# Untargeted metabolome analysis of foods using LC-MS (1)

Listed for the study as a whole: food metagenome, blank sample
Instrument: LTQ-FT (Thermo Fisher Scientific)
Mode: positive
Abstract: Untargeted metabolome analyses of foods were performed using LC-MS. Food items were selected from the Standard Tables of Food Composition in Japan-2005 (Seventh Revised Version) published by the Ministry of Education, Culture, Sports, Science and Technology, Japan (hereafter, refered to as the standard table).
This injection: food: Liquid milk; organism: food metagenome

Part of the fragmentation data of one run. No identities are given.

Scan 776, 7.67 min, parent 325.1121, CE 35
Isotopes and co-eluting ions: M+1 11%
over 25%: 269.1868 / 268.2027 / 288.9476
5 to 25%: 258.8750 / 307.1384
up to 5%: 271.2081

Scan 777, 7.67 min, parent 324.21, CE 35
over 25%: 268.2327

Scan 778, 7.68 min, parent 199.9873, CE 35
over 25%: 158.8466

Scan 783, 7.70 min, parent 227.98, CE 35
over 25%: 186.9741

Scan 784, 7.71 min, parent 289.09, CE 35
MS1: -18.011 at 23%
over 25%: 271.2107 / 145.0793 / 234.8300
5 to 25%: 127.1026 / 96.9339 / 200.1355

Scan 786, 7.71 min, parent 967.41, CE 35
over 25%: 780.9117 / 469.1816

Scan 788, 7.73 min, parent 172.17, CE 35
over 25%: 130.8911
5 to 25%: 152.0786 / 153.8549 / 126.0299
up to 5%: 148.8650

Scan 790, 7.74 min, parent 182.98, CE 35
over 25%: 141.8253

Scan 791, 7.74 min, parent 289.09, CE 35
over 25%: 127.0173 / 271.0533 / 252.8954
5 to 25%: 240.8482 / 129.0725 / 151.1421 / 184.9466 / 169.1383 / 181.1368 / 272.0185 / 247.8248 / 216.0481 / 211.1619 / 205.0507

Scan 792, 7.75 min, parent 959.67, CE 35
over 25%: 754.1273

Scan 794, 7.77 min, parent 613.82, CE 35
over 25%: 536.4899 / 599.3674 / 526.1434
5 to 25%: 216.7275

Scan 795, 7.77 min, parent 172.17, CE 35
over 25%: 130.8754
5 to 25%: 160.6861
up to 5%: 148.9209 / 151.4596

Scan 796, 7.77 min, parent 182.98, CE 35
over 25%: 141.9065

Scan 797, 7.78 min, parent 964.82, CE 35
over 25%: 844.4992

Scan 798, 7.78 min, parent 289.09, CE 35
over 25%: 271.1468 / 253.0695 / 127.0236 / 163.0893
5 to 25%: 164.9087 / 233.2223 / 189.0347 / 248.0604 / 219.0395 / 259.2663 / 106.9468 / 267.9469 / 144.8722 / 235.2328
up to 5%: 150.9619

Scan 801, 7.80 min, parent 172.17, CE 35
over 25%: 130.9096

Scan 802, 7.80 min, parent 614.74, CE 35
over 25%: 605.8006 / 505.9114

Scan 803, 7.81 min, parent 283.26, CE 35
over 25%: 265.3016 / 242.0235 / 155.9455 / 165.2024
5 to 25%: 213.1872 / 149.1120 / 135.0202 / 151.0588 / 191.0552 / 122.8649 / 108.8713 / 141.1454 / 120.9365 / 128.9575 / 225.0151 / 253.0868 / 236.9576 / 219.1993
up to 5%: 96.9087

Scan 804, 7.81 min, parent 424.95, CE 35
over 25%: 379.2679 / 343.9343
5 to 25%: 409.2778 / 417.7394 / 383.9022

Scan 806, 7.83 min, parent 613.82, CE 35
over 25%: 479.0860 / 468.3623
5 to 25%: 183.3554

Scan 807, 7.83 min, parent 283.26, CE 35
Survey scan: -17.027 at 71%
over 25%: 265.1803 / 247.2087 / 163.0146
5 to 25%: 241.8199 / 129.0961 / 205.1571 / 243.0160 / 81.0322
up to 5%: 268.3322 / 165.1885 / 241.1599

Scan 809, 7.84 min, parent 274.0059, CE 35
over 25%: 251.2721 / 217.6987

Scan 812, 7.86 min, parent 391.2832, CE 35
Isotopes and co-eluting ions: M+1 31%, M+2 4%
over 25%: 148.8613 / 279.7858 / 275.8911
5 to 25%: 279.0870

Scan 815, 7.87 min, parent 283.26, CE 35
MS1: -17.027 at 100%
over 25%: 247.2531 / 241.7741 / 236.9818
5 to 25%: 83.0763 / 148.9878 / 134.9433 / 95.0243 / 132.9919 / 96.8689 / 207.1609 / 129.1579
up to 5%: 163.1040 / 239.2563 / 185.1007

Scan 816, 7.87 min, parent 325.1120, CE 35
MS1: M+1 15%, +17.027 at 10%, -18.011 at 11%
over 25%: 269.1877 / 270.0897
5 to 25%: 233.0202 / 289.8183 / 285.0609 / 268.0100 / 272.0045

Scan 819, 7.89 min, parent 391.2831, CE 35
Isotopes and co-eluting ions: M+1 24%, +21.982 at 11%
over 25%: 149.0060 / 279.0671 / 280.1644 / 332.8696
5 to 25%: 377.4327 / 167.9735 / 285.0520 / 261.8368

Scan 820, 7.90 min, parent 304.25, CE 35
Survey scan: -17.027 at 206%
over 25%: 262.8784 / 286.8635
5 to 25%: 285.9464 / 263.8527 / 258.2248 / 110.9165 / 224.1859 / 202.0129
up to 5%: 259.0060 / 261.3110

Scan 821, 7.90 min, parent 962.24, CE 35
over 25%: 597.6539

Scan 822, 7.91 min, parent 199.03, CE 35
over 25%: 157.8828 / 163.1235
5 to 25%: 138.9841 / 180.9643 / 80.9570 / 180.1080 / 111.0306 / 97.0415 / 109.0208 / 156.1479
up to 5%: 121.0025 / 124.9141 / 177.8240 / 107.9927 / 68.9243

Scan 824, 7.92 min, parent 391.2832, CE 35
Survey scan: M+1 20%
over 25%: 374.2392 / 149.0562
5 to 25%: 304.9870 / 150.0541 / 332.8896

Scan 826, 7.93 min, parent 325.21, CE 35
over 25%: 269.2070 / 288.8953
5 to 25%: 212.9695
up to 5%: 307.1749 / 258.9697

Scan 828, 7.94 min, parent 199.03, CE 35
over 25%: 157.9530
5 to 25%: 180.8668 / 97.0421 / 111.0713 / 107.0724 / 83.8813 / 128.1298 / 66.9238 / 83.0533 / 84.9045
up to 5%: 138.8204 / 156.0801

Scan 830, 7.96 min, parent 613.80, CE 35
over 25%: 155.5464 / 414.3314

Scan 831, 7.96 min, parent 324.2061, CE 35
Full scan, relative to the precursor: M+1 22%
over 25%: 269.1378 / 288.8838
5 to 25%: 268.1530 / 271.0638 / 307.1922
up to 5%: 252.8437 / 162.9754 / 309.3240

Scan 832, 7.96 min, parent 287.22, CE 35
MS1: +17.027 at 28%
over 25%: 245.8730 / 268.9854 / 199.2231
5 to 25%: 216.0410 / 148.9783 / 259.0865 / 110.9351 / 227.7881 / 171.1198 / 143.1263 / 240.9901 / 270.0530

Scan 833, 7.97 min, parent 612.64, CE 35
over 25%: 612.9492

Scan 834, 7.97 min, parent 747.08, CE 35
over 25%: 211.2818

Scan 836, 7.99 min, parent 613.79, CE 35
over 25%: 265.2866

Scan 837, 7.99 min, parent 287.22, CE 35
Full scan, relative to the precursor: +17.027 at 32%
over 25%: 267.1846 / 124.9375 / 226.8831 / 223.0996 / 245.8677
5 to 25%: 269.0178 / 174.9873 / 259.0547

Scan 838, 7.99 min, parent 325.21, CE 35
over 25%: 269.2773
5 to 25%: 289.0103 / 268.1986 / 270.9059 / 240.2268
up to 5%: 252.9611 / 283.1877 / 246.9094 / 307.1859
